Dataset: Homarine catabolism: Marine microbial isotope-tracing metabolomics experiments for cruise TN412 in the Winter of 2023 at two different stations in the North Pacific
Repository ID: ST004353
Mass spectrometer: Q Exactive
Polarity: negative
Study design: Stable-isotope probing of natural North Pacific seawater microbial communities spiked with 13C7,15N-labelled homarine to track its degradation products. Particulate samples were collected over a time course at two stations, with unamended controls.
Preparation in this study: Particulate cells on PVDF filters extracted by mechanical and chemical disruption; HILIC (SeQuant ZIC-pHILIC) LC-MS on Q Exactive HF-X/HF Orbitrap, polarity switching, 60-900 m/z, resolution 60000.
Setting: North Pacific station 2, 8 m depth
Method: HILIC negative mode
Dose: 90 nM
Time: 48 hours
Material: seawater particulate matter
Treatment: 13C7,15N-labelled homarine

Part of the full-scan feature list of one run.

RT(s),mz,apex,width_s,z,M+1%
1135,207.088,6.0e4,14,-,-
1135,168.041,5.4e4,17,-,-
1135,203.057,5.0e4,5,-,-
1135,162.030,4.8e4,22,-,-
1135,164.065,4.2e4,9,-,-
1135,123.067,4.1e4,7,-,-
1136,214.081,1.1e5,9,-,-
1136,129.030,4.7e4,63,-,-
1138,61.017,2.3e5,8,-,-
1138,85.039,5.7e4,8,-,-
1138,230.105,5.3e4,15,-,-
1138,346.877,4.1e4,8,-,-
1138,96.019,4.0e4,8,-,-
1139,135.019,5.5e4,40,-,-
1139,215.009,5.5e4,97,-,-
1139,125.071,4.1e4,13,-,-
1139,71.013,3.9e4,53,-,-
1139,155.045,3.9e4,21,-,-
1144,114.933,5.1e4,19,-,-
1145,300.854,1.0e5,11,-,-
1145,61.027,8.1e4,26,-,-
1145,260.861,6.1e4,11,-,-
1145,282.856,4.7e4,12,-,-
1146,138.931,1.2e5,7,-,-
1146,167.927,3.9e4,6,-,-
1147,260.874,1.4e5,11,-,-
1148,78.958,1.7e5,14,-,-
1149,81.045,4.2e5,4,-,-
1149,214.081,1.1e5,21,-,-
1149,208.902,5.9e4,8,-,-
1149,93.028,5.6e4,14,-,-
1149,141.030,5.0e4,38,-,-
1151,61.017,1.6e5,7,-,-
1152,61.027,5.0e4,8,-,-
1153,216.089,9.3e4,14,-,-
1153,199.062,5.5e4,114,-,-
1153,153.030,4.5e4,10,-,-
1153,123.038,4.3e4,11,-,-
1155,149.035,5.4e4,64,-,-
1155,172.051,5.3e4,11,-,-
1155,230.105,5.3e4,25,-,-
1155,108.044,5.0e4,48,-,-
1155,243.100,4.8e4,38,-,-
1155,255.100,4.3e4,15,-,-
1156,94.963,4.2e4,35,-,-
1158,116.034,4.3e4,66,-,-
1158,190.918,4.2e4,86,-,-
1158,256.911,4.5e4,10,-,-
1159,76.987,4.2e5,4,-,-
1159,61.036,8.0e4,63,-,-
1159,131.082,4.4e4,18,-,-
1159,83.032,4.1e4,6,-,-
1161,61.002,9.4e4,7,-,-
1161,61.027,6.5e4,19,-,-
1161,203.928,5.9e4,37,-,-
1161,147.056,5.8e4,47,-,-
1161,174.940,4.1e4,20,-,-
1162,173.104,1.3e5,23,-,-
1162,245.914,4.8e4,13,-,-
1163,96.008,1.2e5,29,-,-
1163,115.050,4.9e4,15,-,-
1164,105.045,4.0e5,9,-,-
1164,61.017,3.7e5,4,-,-
1164,146.054,6.4e4,8,-,-
1165,304.920,4.0e4,18,-,-
1166,100.984,1.3e5,33,-,-
1167,244.903,6.1e4,39,-,-
1167,162.959,5.2e4,74,-,-
1167,295.888,4.6e4,11,-,-
1167,274.909,4.4e4,6,-,-
1169,105.045,4.2e5,5,-,-
1169,89.013,1.7e5,85,-,-
1172,99.055,4.3e4,21,-,-
1173,314.881,4.3e4,13,-,-
1173,185.046,4.1e4,13,-,-
1174,112.984,3.9e4,79,-,-
1175,144.056,1.6e5,47,-,-
1175,210.078,7.9e4,7,-,-
1175,115.050,4.7e4,22,-,-
1175,211.073,4.4e4,19,-,-
1175,215.094,4.0e4,5,-,-
1175,230.068,4.0e4,14,-,-
1176,130.040,4.1e5,47,-,-
1176,118.040,4.1e5,23,-,-
1176,108.019,4.0e5,6,-,-
1176,123.055,3.7e5,38,-,-
1176,90.009,3.5e5,38,-,-
1176,147.067,2.8e5,12,-,-
1176,69.008,2.7e5,13,-,-
1176,111.055,2.5e5,18,-,-
1176,138.066,2.3e5,9,-,-
1176,177.078,2.3e5,7,-,-
1176,137.035,2.0e5,27,-,-
1176,116.024,1.9e5,18,-,-
1176,186.078,1.8e5,11,-,-
1176,96.056,1.7e5,22,-,-
1176,172.062,1.7e5,13,-,-
1176,140.046,1.6e5,20,-,-
1176,96.008,1.6e5,8,-,-
1176,187.062,1.5e5,12,-,-
